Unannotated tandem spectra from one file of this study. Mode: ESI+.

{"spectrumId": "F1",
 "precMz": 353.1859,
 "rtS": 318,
 "Mz": [353.186, 202.086],
 "intensity": [100, 16]}

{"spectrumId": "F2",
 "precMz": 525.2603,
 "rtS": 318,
 "Mz": [525.260, 498.125, 444.206, 411.249, 389.179, 388.173, 384.221, 383.218, 369.195, 366.191, 349.184, 348.181, 328.221, 327.217, 262.093, 220.134],
 "intensity": [35, 4, 36, 6, 5, 33, 10, 54, 9, 21, 19, 100, 5, 28, 11, 6]}

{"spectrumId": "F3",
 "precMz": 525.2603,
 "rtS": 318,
 "Mz": [525.260, 497.265, 168.103, 58.362],
 "intensity": [100, 9, 5, 6]}

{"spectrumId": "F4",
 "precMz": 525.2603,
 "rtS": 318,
 "Mz": [525.259, 92.028],
 "intensity": [100, 8]}

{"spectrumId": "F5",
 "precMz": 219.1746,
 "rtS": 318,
 "Mz": [219.175],
 "intensity": [100]}

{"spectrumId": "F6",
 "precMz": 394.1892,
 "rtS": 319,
 "Mz": [394.190],
 "intensity": [100]}

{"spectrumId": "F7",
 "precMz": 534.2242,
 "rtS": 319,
 "Mz": [525.291, 495.718, 495.218, 456.713, 456.211, 423.326, 377.322, 255.002, 237.010, 203.180, 195.000, 176.989, 98.976, 85.029],
 "intensity": [15, 14, 47, 34, 74, 11, 16, 27, 65, 13, 100, 96, 17, 61]}

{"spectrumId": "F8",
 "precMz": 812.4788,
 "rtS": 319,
 "Mz": [469.330],
 "intensity": [100]}

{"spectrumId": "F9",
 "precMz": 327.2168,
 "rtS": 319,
 "Mz": [327.217],
 "intensity": [100]}

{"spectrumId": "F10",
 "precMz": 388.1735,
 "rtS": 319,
 "Mz": [388.251, 388.173],
 "intensity": [4, 100]}

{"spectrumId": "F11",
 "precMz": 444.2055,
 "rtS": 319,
 "Mz": [444.206, 411.249, 389.179, 388.173, 384.221, 383.218, 369.195, 366.191, 349.184, 348.181, 328.221, 327.217, 262.093, 220.134],
 "intensity": [36, 6, 5, 33, 10, 54, 9, 21, 19, 100, 5, 28, 11, 6]}

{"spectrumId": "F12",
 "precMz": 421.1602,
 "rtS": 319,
 "Mz": [421.161, 403.190, 402.187],
 "intensity": [17, 15, 100]}

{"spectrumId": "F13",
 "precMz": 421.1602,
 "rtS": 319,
 "Mz": [421.158, 147.044],
 "intensity": [65, 100]}

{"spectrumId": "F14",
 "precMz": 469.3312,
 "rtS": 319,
 "Mz": [469.331],
 "intensity": [100]}

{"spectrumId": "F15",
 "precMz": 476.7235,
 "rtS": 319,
 "Mz": [456.711, 456.210, 237.010, 195.000, 176.989, 98.976, 85.029],
 "intensity": [41, 68, 62, 100, 75, 23, 27]}

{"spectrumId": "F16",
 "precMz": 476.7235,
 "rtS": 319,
 "Mz": [456.711, 456.209, 423.325, 237.009, 195.000, 176.989, 98.976, 92.025, 85.029],
 "intensity": [35, 64, 17, 49, 100, 97, 22, 25, 24]}

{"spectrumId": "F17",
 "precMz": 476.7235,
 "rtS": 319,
 "Mz": [456.711, 456.210, 237.010, 195.000, 176.989, 85.029],
 "intensity": [62, 100, 49, 95, 91, 43]}

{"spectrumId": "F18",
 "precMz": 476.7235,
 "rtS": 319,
 "Mz": [456.209, 194.999],
 "intensity": [94, 100]}

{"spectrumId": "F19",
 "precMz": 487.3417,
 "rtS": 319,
 "Mz": [487.345, 469.332],
 "intensity": [43, 100]}

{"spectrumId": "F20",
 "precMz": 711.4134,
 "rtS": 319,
 "Mz": [711.413, 634.403, 633.400, 534.224, 497.240, 496.218, 495.217, 488.345, 487.342, 484.710, 478.745, 477.726, 477.225, 476.724, 470.335, 469.331, 458.230, 456.209],
 "intensity": [19, 33, 76, 18, 12, 17, 65, 31, 91, 11, 12, 10, 23, 52, 31, 100, 23, 16]}

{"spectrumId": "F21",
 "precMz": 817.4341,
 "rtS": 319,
 "Mz": [817.436, 92.027],
 "intensity": [82, 100]}

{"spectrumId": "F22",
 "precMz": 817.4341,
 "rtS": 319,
 "Mz": [817.433, 773.435],
 "intensity": [100, 38]}

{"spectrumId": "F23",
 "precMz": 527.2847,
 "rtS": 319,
 "Mz": [527.285],
 "intensity": [100]}

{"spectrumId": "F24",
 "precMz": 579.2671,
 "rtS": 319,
 "Mz": [579.267, 541.760, 540.762, 459.383],
 "intensity": [69, 24, 100, 36]}

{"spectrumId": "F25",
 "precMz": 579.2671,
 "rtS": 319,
 "Mz": [321.049, 279.037, 92.026],
 "intensity": [88, 74, 100]}

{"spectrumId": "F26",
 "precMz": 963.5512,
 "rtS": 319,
 "Mz": [963.551, 785.497, 784.491, 783.489, 766.483, 765.481, 580.268, 579.267, 541.760, 540.762, 459.383],
 "intensity": [37, 11, 47, 100, 7, 13, 9, 27, 9, 40, 14]}

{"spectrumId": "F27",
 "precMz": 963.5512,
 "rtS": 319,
 "Mz": [92.029],
 "intensity": [100]}

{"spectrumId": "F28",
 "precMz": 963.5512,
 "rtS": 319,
 "Mz": [85.029],
 "intensity": [100]}

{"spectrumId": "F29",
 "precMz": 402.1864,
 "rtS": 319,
 "Mz": [402.186],
 "intensity": [100]}

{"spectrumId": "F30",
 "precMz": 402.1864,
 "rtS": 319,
 "Mz": [275.174, 220.096, 204.101, 163.038, 148.047, 147.044, 129.138, 119.049, 91.054],
 "intensity": [11, 8, 23, 31, 7, 100, 4, 12, 4]}

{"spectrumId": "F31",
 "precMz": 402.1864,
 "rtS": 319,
 "Mz": [275.174, 220.095, 204.101, 163.038, 148.047, 147.044, 119.049, 92.027, 91.054],
 "intensity": [13, 6, 22, 33, 9, 100, 12, 5, 6]}

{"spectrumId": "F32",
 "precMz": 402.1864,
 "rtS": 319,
 "Mz": [204.101, 163.039, 147.044],
 "intensity": [31, 27, 100]}

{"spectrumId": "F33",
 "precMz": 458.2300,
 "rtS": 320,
 "Mz": [458.230, 442.339, 441.336, 437.715, 425.340, 424.329, 423.326],
 "intensity": [100, 14, 41, 15, 6, 8, 27]}

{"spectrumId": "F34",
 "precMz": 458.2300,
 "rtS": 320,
 "Mz": [437.716, 219.018, 177.007, 158.997, 116.986, 98.975, 92.026],
 "intensity": [42, 32, 100, 94, 29, 75, 40]}

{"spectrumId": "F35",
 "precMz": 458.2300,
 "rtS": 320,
 "Mz": [437.717, 219.018, 177.007, 158.996, 98.976],
 "intensity": [54, 41, 100, 97, 84]}

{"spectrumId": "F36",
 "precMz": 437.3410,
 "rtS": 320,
 "Mz": [437.341],
 "intensity": [100]}

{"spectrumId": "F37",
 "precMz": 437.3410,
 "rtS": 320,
 "Mz": [92.031, 92.026],
 "intensity": [86, 100]}

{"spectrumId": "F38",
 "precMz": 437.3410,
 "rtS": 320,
 "Mz": [437.340, 92.027],
 "intensity": [100, 70]}

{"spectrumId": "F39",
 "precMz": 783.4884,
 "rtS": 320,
 "Mz": [92.029],
 "intensity": [100]}

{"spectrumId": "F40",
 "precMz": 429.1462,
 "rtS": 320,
 "Mz": [429.147, 421.161, 403.190, 402.187],
 "intensity": [15, 17, 15, 100]}

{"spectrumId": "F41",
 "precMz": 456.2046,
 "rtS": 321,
 "Mz": [456.203],
 "intensity": [100]}

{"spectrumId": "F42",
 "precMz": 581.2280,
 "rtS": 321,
 "Mz": [581.228, 579.213],
 "intensity": [100, 9]}

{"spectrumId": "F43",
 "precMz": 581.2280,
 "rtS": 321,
 "Mz": [581.229, 152.107, 108.081, 92.029],
 "intensity": [100, 47, 43, 31]}

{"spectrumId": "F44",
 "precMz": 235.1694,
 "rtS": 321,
 "Mz": [235.169],
 "intensity": [100]}

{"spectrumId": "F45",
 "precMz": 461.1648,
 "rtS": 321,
 "Mz": [383.151, 285.078, 267.068],
 "intensity": [94, 58, 100]}

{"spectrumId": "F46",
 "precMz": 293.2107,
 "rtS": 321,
 "Mz": [275.200],
 "intensity": [100]}

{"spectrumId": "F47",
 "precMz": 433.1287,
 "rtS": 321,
 "Mz": [433.129, 429.177, 428.173, 426.180, 412.149, 411.147, 373.196, 303.064, 225.119],
 "intensity": [100, 9, 37, 6, 7, 29, 7, 13, 24]}

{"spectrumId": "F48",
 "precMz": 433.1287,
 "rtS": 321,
 "Mz": [433.128, 347.089],
 "intensity": [100, 13]}

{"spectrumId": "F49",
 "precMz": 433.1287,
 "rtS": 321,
 "Mz": [433.130, 347.093],
 "intensity": [100, 18]}

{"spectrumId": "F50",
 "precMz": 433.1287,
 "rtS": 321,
 "Mz": [433.127],
 "intensity": [100]}

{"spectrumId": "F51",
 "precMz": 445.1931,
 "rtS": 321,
 "Mz": [445.193, 351.214],
 "intensity": [75, 100]}

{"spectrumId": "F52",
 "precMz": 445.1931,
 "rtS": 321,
 "Mz": [367.178, 92.028],
 "intensity": [100, 40]}

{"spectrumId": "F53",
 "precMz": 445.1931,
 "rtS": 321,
 "Mz": [385.189, 367.178],
 "intensity": [92, 100]}

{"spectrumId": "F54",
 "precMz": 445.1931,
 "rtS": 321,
 "Mz": [367.180],
 "intensity": [100]}

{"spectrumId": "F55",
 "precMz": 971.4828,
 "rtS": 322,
 "Mz": [971.483, 810.432, 809.432, 583.232, 544.225],
 "intensity": [100, 19, 34, 37, 44]}

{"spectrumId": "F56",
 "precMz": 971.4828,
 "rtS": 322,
 "Mz": [453.336, 92.031, 92.025],
 "intensity": [100, 51, 67]}

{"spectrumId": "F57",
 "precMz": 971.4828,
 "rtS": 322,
 "Mz": [647.373, 453.335],
 "intensity": [31, 100]}

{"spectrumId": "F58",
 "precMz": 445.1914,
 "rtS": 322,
 "Mz": [367.175, 339.180, 321.170, 275.165, 213.113, 195.101, 92.026, 79.022],
 "intensity": [100, 22, 9, 5, 6, 21, 5, 30]}

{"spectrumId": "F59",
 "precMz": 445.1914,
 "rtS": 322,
 "Mz": [445.196, 385.190, 367.179, 349.167, 331.158, 287.117, 269.106, 247.086, 229.074, 92.027, 79.022],
 "intensity": [4, 13, 100, 15, 5, 8, 19, 5, 7, 5, 5]}

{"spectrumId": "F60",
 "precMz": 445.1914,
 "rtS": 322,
 "Mz": [385.190, 367.179, 349.167, 331.158, 287.117, 269.106],
 "intensity": [17, 100, 16, 7, 7, 20]}
